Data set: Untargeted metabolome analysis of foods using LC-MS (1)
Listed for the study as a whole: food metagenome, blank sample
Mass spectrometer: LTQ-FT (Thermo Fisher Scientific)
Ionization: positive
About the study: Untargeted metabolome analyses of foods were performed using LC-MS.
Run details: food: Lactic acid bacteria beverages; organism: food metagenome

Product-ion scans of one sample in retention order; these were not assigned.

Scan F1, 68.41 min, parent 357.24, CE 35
strong (>30%): 339.2274
medium (5-30%): 321.1397
weak (<5%): 209.9079 241.2545 263.1680 267.2459 283.2418 309.0143 316.0535 348.6710

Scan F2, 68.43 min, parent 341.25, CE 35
strong (>30%): 323.3861
weak (<5%): 121.0979 135.1073 161.1357 203.1327 251.2332 259.2016 295.2836 305.2152 307.3786

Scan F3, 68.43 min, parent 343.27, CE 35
strong (>30%): 325.3167
weak (<5%): 119.9913 240.1971 249.1124 261.1177 294.1718 302.0987 307.2815

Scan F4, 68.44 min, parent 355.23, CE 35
strong (>30%): 337.2354
medium (5-30%): 295.3501 313.7816
weak (<5%): 199.0286 221.1512 227.2879 233.0017 302.0608 309.1467 331.7373

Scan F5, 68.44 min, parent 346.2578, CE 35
strong (>30%): 315.0008 328.0693 328.9761
medium (5-30%): 267.8032 274.9088 282.2061 282.9731 293.1060 297.0807 331.3062

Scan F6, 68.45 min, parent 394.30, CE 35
strong (>30%): 376.3741 377.3026
medium (5-30%): 140.9064 280.8950 295.1707 322.0777 341.3373 342.6516 359.2087 371.3540

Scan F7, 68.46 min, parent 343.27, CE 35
strong (>30%): 325.3166
medium (5-30%): 307.2584
weak (<5%): 243.2214

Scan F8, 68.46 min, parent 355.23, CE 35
strong (>30%): 337.2245
medium (5-30%): 313.8325
weak (<5%): 170.9704 239.2525 261.0810 267.0996 308.9587 319.3574 327.2794 331.7533

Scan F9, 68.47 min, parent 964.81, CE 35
strong (>30%): 614.8270 825.7520 892.0497 945.7913
medium (5-30%): 385.1010

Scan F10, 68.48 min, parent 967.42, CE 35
strong (>30%): 372.7635 437.6026 660.7764
medium (5-30%): 314.9463

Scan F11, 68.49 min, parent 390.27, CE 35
strong (>30%): 341.2233 355.0813 373.0713
medium (5-30%): 343.9743 359.1687 372.3695
weak (<5%): 181.1275 295.0254 314.0109 337.2310

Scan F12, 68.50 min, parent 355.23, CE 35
strong (>30%): 337.2219
medium (5-30%): 313.8396
weak (<5%): 152.8545 245.2760 269.1902 273.7548 308.8764 323.8288 328.1379 332.0727

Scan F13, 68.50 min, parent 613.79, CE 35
strong (>30%): 340.2153 429.1136 493.1749 576.7515 596.3547
medium (5-30%): 483.5537

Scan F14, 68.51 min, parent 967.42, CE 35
strong (>30%): 793.8917 949.1692

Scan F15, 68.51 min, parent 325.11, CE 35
strong (>30%): 268.1622
medium (5-30%): 269.1282 288.8208 307.2614
weak (<5%): 212.1885 213.1450 279.1621

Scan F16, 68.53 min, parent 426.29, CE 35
strong (>30%): 355.2992 373.3064 391.2108 409.3178
medium (5-30%): 184.8827 365.0789 366.1073 382.1382 382.9693 408.5000

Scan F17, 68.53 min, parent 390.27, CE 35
strong (>30%): 341.3078 355.3974 373.0280
medium (5-30%): 281.1742 299.1180 311.1194 323.1406 359.2157 362.8415 372.1885

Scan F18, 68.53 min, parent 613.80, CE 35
strong (>30%): 339.2840 415.3173 416.9829 478.0338 495.4202 514.8991 517.4305 596.2855
medium (5-30%): 504.1348 578.6838

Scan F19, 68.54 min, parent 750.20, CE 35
strong (>30%): 537.3324 625.0898 678.4491 692.5586 732.0479
medium (5-30%): 405.4119

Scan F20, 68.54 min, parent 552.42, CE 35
strong (>30%): 372.3497 406.2365 450.1769 480.7820 510.6541 534.0335
medium (5-30%): 285.1572 337.2157 506.2172 514.2025

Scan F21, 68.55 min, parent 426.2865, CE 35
strong (>30%): 373.4008 377.4243 390.4466
medium (5-30%): 229.0089 264.0015 311.3088 319.9648 391.2433 407.9846 409.4513

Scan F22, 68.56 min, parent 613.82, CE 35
strong (>30%): 443.1393 451.4158 501.1218 532.1891 586.7095 596.0974
medium (5-30%): 295.0922 419.1784 567.6558 595.1752

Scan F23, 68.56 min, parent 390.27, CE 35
strong (>30%): 341.3655 355.0215 372.4516
medium (5-30%): 194.9310 267.1375 300.1541 359.2882 373.3603
weak (<5%): 212.9532 318.3287

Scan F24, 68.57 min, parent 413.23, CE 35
strong (>30%): 325.2802 395.3661
medium (5-30%): 241.1544 269.2131 281.3254 297.1757 311.3343 339.3512 353.3654 394.7520

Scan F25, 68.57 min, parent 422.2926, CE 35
strong (>30%): 265.2017 285.2997 311.2656 351.2156 355.3217 369.3561 373.1858 386.9323 391.0842 404.2829

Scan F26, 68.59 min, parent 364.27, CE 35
strong (>30%): 305.2275 328.6723 346.0829 347.2377
medium (5-30%): 203.0703 277.1393 315.1546 323.2892 333.2758 336.0814

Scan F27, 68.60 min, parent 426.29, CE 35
strong (>30%): 373.2478
medium (5-30%): 355.3888 391.0355 395.1315 408.1774
weak (<5%): 226.2115 314.8059 342.2974 371.0000 409.4025

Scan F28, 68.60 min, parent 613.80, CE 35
strong (>30%): 343.2524 433.3517 524.1238 551.6293 553.2250 579.2241 584.2332 595.1865 596.1411 605.4305

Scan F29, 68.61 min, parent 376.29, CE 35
strong (>30%): 232.9127 247.3009 327.3297 340.0475 340.8482 359.1537 366.7162
medium (5-30%): 273.3393 288.1959 339.0603

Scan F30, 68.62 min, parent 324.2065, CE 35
strong (>30%): 268.1637
weak (<5%): 212.0901

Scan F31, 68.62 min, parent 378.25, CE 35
strong (>30%): 360.1152
medium (5-30%): 133.0076 216.2308 288.7470 329.2230 332.7137 342.7235 343.3928 348.3817 360.9681

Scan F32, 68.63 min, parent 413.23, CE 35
strong (>30%): 395.3803
medium (5-30%): 249.0505 255.3214 265.2739 277.3323 281.0652 297.3206 324.7626 351.2037 377.4524

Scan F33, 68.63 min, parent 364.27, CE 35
strong (>30%): 202.9331 305.2082 328.6864 346.2248 347.2325
medium (5-30%): 199.0196 265.9229 295.0445 308.2943 357.2671

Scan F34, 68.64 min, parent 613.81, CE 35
strong (>30%): 442.4003 471.9363 494.3769 523.1524 527.1021 553.7971 567.2707 575.2292 577.1429 595.1442

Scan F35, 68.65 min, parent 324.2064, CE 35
strong (>30%): 268.2486
weak (<5%): 212.0613 288.3178 306.1976

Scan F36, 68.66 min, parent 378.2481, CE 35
strong (>30%): 343.0515 360.1466 360.8703
medium (5-30%): 122.9801 157.0594 170.8899 216.8761 289.0978 322.1722 368.4423

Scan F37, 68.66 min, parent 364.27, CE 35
strong (>30%): 305.0862 346.2139 347.2238
medium (5-30%): 148.9406 169.0334 203.0250 277.1920 300.7488 319.2045 333.2139

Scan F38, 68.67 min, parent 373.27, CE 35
strong (>30%): 355.2581
medium (5-30%): 337.2844
weak (<5%): 265.1041 282.1964 311.3762 319.2678 326.9948 338.8898

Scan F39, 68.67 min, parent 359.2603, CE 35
strong (>30%): 341.2704
medium (5-30%): 205.2266 212.9402 250.8962 253.2615 274.8057 310.1597 313.2928
weak (<5%): 122.8774 259.1586

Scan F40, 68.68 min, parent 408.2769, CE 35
strong (>30%): 341.1274 359.0627 390.3067 391.2957
medium (5-30%): 227.2570 305.2535 319.2083 348.3875 355.3842 373.1467

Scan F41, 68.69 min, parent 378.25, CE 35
strong (>30%): 163.1357 167.1495 342.9845 360.0175 360.9934
medium (5-30%): 198.7750 288.1560 289.0583 306.3202 328.7226

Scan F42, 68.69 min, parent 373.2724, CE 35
strong (>30%): 355.3876
medium (5-30%): 337.2916 354.7875
weak (<5%): 199.7867 281.2003 282.8840 319.3005 332.0225 356.2828

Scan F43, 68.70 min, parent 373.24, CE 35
strong (>30%): 355.3303
medium (5-30%): 337.1807
weak (<5%): 227.1632 259.1692 281.2295 282.8958 319.2443 324.6503

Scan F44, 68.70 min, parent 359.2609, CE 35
strong (>30%): 341.3043
medium (5-30%): 251.1241 273.0244 323.1963 340.6909 342.2416
weak (<5%): 265.2181 315.0994 317.9698 331.3080

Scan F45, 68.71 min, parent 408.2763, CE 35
strong (>30%): 359.2935 390.2092 391.1312
medium (5-30%): 273.2673 297.2153 337.2830 341.2354 363.0501 367.1660 372.8073

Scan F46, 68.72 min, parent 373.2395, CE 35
strong (>30%): 355.3789
medium (5-30%): 337.2705
weak (<5%): 149.0564 213.1325 240.1991 261.0189 279.0565 313.9124 326.3465 342.1294

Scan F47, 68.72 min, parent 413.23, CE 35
strong (>30%): 395.2180
medium (5-30%): 269.3189 291.2801 301.1983 311.2723 313.3412 325.1761 339.3599 341.2393 377.1982

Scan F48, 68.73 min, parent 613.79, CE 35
strong (>30%): 595.5919
medium (5-30%): 334.3497 464.1717 509.2696 525.6389 554.4548 559.1771 568.7502 575.8676 594.6906

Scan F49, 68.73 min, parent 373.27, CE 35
strong (>30%): 355.2857
medium (5-30%): 337.2739
weak (<5%): 245.0351 247.0315 281.2540 301.2874 319.3426

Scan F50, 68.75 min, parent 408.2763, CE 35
strong (>30%): 358.9851 390.0563 391.0322
medium (5-30%): 243.0179 254.9399 286.7065 301.1012 302.2505 354.8519 381.2748

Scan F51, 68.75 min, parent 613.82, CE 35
strong (>30%): 451.2525 578.4417 595.3162
medium (5-30%): 327.0529 358.3178 415.3281 468.9682 533.0577 551.9025 596.0849

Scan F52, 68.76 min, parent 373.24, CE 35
strong (>30%): 355.2741
medium (5-30%): 337.2817
weak (<5%): 209.0022 245.2213 319.3231

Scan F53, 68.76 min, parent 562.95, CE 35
strong (>30%): 428.2255 464.3765 467.2346 498.8936 525.4067 527.1994 544.2715 546.6386
medium (5-30%): 262.0526 401.1505

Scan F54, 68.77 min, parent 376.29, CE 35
strong (>30%): 327.1570 341.3996 358.3711 359.1377
medium (5-30%): 170.0525 263.2887 309.2993 331.2976 334.8646 344.9818

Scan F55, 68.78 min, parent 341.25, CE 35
strong (>30%): 323.3159
medium (5-30%): 305.2791
weak (<5%): 149.1935 168.9671 233.0749 247.2159 250.8620 253.1647 294.9664 297.3399

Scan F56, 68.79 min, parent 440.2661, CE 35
strong (>30%): 178.8900 422.2443 430.8932
medium (5-30%): 163.0905 291.2311 296.3377 353.2086 379.0707 387.1945 416.4131

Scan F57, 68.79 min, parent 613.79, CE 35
strong (>30%): 495.3240 523.7315 584.8951
medium (5-30%): 525.4429 541.4355 553.4653 571.4979 591.9661 595.0750 596.6288

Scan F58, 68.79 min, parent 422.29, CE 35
strong (>30%): 265.1599 337.2955 357.8112 387.0717 391.1135 404.3449
medium (5-30%): 271.3269 311.1963 319.2740 413.3370

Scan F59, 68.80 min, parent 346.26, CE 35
strong (>30%): 202.1137 265.1517 275.1547 293.3622 297.1907 328.1861 328.9596
medium (5-30%): 207.0224 211.1263 301.3695

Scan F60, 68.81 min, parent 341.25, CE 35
strong (>30%): 323.3520
medium (5-30%): 305.1791
weak (<5%): 120.8768 135.1477 156.8339 160.8739 163.0966 213.1283 217.0965 295.2722

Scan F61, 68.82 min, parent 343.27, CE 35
strong (>30%): 325.2187
medium (5-30%): 307.2112
weak (<5%): 106.8670 117.0675 217.1394 255.2599 290.0044 295.2223 301.0643

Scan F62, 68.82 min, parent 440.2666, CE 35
strong (>30%): 267.1344 351.4151 422.2706
medium (5-30%): 223.1227 250.8708 287.0941 353.8496 363.0126 395.8361 405.1066

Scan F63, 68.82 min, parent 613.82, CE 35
strong (>30%): 332.6754 433.1023 441.0457 525.4515 553.2934 570.2014 574.4614 578.2996 595.5202 596.4675

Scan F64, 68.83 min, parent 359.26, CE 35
strong (>30%): 341.1748
medium (5-30%): 164.8860 251.3085 313.3545 314.3902 323.2042 341.8153
weak (<5%): 247.3024 269.3092 328.2849

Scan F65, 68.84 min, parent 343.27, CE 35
strong (>30%): 325.3115
weak (<5%): 246.8980 289.1154 307.1384

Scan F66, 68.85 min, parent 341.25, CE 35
strong (>30%): 323.2910
weak (<5%): 121.1330 142.9744 149.1089 177.2209 188.8072 203.1069 225.1461 295.0580 305.3761

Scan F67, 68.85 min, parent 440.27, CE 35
strong (>30%): 209.1747 277.3366 295.0204 386.7484 387.4062 404.3158 421.7244 423.1433
medium (5-30%): 182.8708 372.9951

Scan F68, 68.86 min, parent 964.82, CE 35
strong (>30%): 681.5050 864.0235 864.9678
medium (5-30%): 584.2908 880.2428

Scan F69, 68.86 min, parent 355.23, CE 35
strong (>30%): 337.2535
medium (5-30%): 313.7802 331.8463
weak (<5%): 187.1043 191.0722 197.2150 261.3030 273.2366 311.1278 319.0759

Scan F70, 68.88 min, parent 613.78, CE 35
strong (>30%): 358.1820 452.1422 490.3892 508.7219 553.6533 568.2314 581.1744 595.0815
medium (5-30%): 472.2012 497.3848

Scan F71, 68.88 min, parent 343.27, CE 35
strong (>30%): 325.2521
medium (5-30%): 307.1187
weak (<5%): 163.0813 200.9950 205.2329 247.2584 252.1638 311.6965 326.0510

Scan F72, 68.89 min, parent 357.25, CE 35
strong (>30%): 339.3291
medium (5-30%): 245.2158 299.2498 308.3477 315.8475
weak (<5%): 130.9110 140.9864 281.2183 303.1685 338.1577

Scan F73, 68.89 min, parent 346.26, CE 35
strong (>30%): 221.2397 296.9879 304.9098 309.8507 328.1853 329.1205
medium (5-30%): 190.9107 239.0051 265.9884 274.9405

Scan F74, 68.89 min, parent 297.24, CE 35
strong (>30%): 279.1440
medium (5-30%): 197.1111 242.9545 251.0005 260.9741
weak (<5%): 110.9675 211.2400 239.2405 255.2375 266.2175

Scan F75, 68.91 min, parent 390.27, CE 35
strong (>30%): 341.3539 355.2690
medium (5-30%): 276.0433 359.1440 372.3597 373.1008
weak (<5%): 322.7678 349.1990 353.8012 362.2102

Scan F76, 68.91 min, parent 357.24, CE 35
strong (>30%): 339.3647
medium (5-30%): 321.2812
weak (<5%): 163.0301 203.0405 263.2755 282.9542 311.0484 314.2021 315.7701 347.8173

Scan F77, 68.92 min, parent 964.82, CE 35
strong (>30%): 843.7774 934.7893
medium (5-30%): 354.3865

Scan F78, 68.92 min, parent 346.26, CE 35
strong (>30%): 296.7080 327.9885 328.9279
medium (5-30%): 165.0085 197.0355 241.0887 275.1003 310.0483 311.0856 315.0710

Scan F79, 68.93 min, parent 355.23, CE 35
strong (>30%): 337.3217
medium (5-30%): 313.2617 313.8973 319.1162 345.7191
weak (<5%): 148.8877 193.2448 243.1455 265.2285 309.2570

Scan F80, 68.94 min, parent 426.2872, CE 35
strong (>30%): 272.9820 373.3598 391.0572 408.3719
medium (5-30%): 183.1043 225.1825 349.8996 375.1880 381.9355 385.1108

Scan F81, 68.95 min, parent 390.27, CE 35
strong (>30%): 341.3426
medium (5-30%): 337.2800 355.0294 359.1098 372.2624 373.0869
weak (<5%): 222.9398 241.0537 327.2843 344.0015

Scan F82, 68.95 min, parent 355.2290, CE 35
strong (>30%): 337.3688
medium (5-30%): 295.2616 314.0134
weak (<5%): 166.8935 228.9197 235.1175 255.0026 265.1629 309.3611 319.2220

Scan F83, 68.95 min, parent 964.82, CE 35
strong (>30%): 896.1995 927.8843

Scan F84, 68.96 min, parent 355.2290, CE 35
strong (>30%): 339.2233
medium (5-30%): 310.9818
weak (<5%): 160.9778 217.0166 225.0487 255.2885 263.1649 282.8872 292.9687 321.0649

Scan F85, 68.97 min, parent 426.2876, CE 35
strong (>30%): 373.2082 408.0333
medium (5-30%): 199.1051 229.2402 235.0521 319.2956 337.3314 366.2361 377.3360 381.1682

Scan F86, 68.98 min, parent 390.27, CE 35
strong (>30%): 341.3318 355.0685
medium (5-30%): 327.1965 359.1703 372.7925
weak (<5%): 299.7610 306.0120 320.0196 337.2451 353.6886

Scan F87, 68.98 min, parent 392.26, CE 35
strong (>30%): 149.9067 278.8957 343.3420 361.1701 374.0320 375.2553
medium (5-30%): 148.1062 167.0329 168.0310 261.1032

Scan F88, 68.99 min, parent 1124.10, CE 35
strong (>30%): 476.3459 652.5864

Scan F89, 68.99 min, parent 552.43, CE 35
strong (>30%): 164.8691 482.5585 489.5054 493.3247 505.8786 511.3685 517.4586 534.6819
medium (5-30%): 422.4580 453.8079

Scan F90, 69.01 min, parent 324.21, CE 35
strong (>30%): 268.1361
weak (<5%): 212.1248 305.8259

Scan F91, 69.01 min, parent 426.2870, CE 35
strong (>30%): 334.6863 373.4091 390.8816 407.9023
medium (5-30%): 184.9838 239.2869 288.9658 355.1354 394.9886 408.6750

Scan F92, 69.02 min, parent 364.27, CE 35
strong (>30%): 305.2161 346.1023 346.9727
medium (5-30%): 108.8493 249.1197 253.0452 303.9831 314.1855 327.6842 328.7238

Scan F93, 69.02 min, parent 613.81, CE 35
strong (>30%): 403.2558 425.2823 567.2644 575.8251 576.9870 595.1428 596.3508
medium (5-30%): 556.1777 578.1428 580.9561

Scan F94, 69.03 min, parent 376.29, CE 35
strong (>30%): 327.1206 341.1737 358.2149 359.0044
medium (5-30%): 169.0956 291.3183 308.3855 309.2551 330.1549 345.0549

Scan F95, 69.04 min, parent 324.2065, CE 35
strong (>30%): 268.2124
weak (<5%): 184.0052 212.0493 306.1937

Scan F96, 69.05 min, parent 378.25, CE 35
strong (>30%): 360.1192 361.1870
medium (5-30%): 142.8672 197.1601 217.0300 219.1389 288.3117 289.2472 329.1798 332.1306

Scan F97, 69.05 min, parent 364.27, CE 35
strong (>30%): 305.2901 346.2403 347.0522
medium (5-30%): 167.1389 217.8587 274.2711 293.2026 303.2278 318.8552 329.0198

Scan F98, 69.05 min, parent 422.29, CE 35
strong (>30%): 337.4117 355.3313 391.1743 404.4619
medium (5-30%): 241.2814 285.1883 297.2844 372.8011 375.7082 403.6921

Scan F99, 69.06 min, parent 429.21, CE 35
strong (>30%): 254.7214 411.1089
medium (5-30%): 196.9791 200.0486 239.0727 255.8539 257.1964 314.9847 341.2742 382.3099

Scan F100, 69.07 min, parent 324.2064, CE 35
strong (>30%): 268.2344
weak (<5%): 212.1903 306.0912

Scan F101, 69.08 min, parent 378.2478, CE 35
strong (>30%): 289.0239 291.2494 343.2972 360.1709
medium (5-30%): 108.9613 145.0022 210.9743 219.0743 323.3030 331.1623

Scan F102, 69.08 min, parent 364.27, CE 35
strong (>30%): 203.1768 305.2256 328.9600 346.1163 347.1797
medium (5-30%): 147.0279 261.9629 277.2776 333.7720 355.2698

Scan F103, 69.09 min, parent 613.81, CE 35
strong (>30%): 420.2922 425.3245 455.3142 493.0972 494.4198 531.7358 535.9709 542.3231 553.4792 596.2076

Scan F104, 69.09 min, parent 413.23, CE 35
strong (>30%): 325.3247 341.3745 395.2639
medium (5-30%): 177.2070 226.1631 269.0225 328.3784 339.2278 349.2621 353.1506

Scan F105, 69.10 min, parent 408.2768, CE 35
strong (>30%): 255.0607 297.6898 298.8862 344.6890 355.1396 372.9858 389.8437 390.4728 391.0851 398.7551

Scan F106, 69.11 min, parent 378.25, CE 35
strong (>30%): 342.6815 360.3735 361.2082
medium (5-30%): 145.1865 151.1709 157.1272 273.0979 277.7129 329.1832 346.9627

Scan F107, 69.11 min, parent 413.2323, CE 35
strong (>30%): 395.4156
medium (5-30%): 211.0446 265.1135 269.1860 285.2188 301.1011 313.2808 327.3552 339.2765 394.7519

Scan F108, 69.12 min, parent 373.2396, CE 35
strong (>30%): 337.3411 354.6983 355.4218
medium (5-30%): 165.0322 173.0762 278.9742 281.2748 283.2867 299.1362 342.1828

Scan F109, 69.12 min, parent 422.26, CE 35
strong (>30%): 243.2849 279.0919 337.2759 369.2278
medium (5-30%): 135.0773 319.3292 372.4435 373.2799 378.2610 381.2339

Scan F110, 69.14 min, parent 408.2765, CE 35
strong (>30%): 255.1996 334.9152 359.2976 373.2843 391.3499
medium (5-30%): 242.9428 297.2647 314.8613 325.0328 337.1968

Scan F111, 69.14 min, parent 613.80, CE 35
strong (>30%): 395.1594 416.8668 521.2861 532.1209 535.1902 554.4978 555.5246 564.0900 577.1218 596.3707

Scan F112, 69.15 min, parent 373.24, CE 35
strong (>30%): 337.2088 355.2301
medium (5-30%): 237.2304 267.2330 279.3379 281.1742 283.1143 319.2645 338.3782 356.1104

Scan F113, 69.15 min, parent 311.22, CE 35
strong (>30%): 293.2584
medium (5-30%): 233.0567 265.1734 302.1632
weak (<5%): 155.1852 172.9869 236.8268 263.1905 267.2192 268.9803

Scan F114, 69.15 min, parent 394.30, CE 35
strong (>30%): 377.3305
medium (5-30%): 180.9907 271.1985 279.0781 280.2848 304.0453 359.2156 362.8322 364.2019 374.4522

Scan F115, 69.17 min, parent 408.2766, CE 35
strong (>30%): 341.0334 355.3529 373.3243 390.2337 391.1027 399.1503
medium (5-30%): 213.2070 335.9313 337.1931 380.4161

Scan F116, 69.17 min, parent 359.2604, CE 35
strong (>30%): 341.2651
medium (5-30%): 161.0792 251.0681
weak (<5%): 125.0730 159.0300 214.8567 241.1085 267.2948 275.2195 291.3090

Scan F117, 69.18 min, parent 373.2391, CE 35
strong (>30%): 355.3899
medium (5-30%): 197.2486 224.9873 279.1338 281.3016 309.0836 310.1816 312.8932 327.1489 356.2053

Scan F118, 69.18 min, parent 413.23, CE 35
strong (>30%): 395.4030
medium (5-30%): 257.1657 269.0883 283.0217 297.1680 315.1631 325.2629 327.2153 338.9597 353.3705
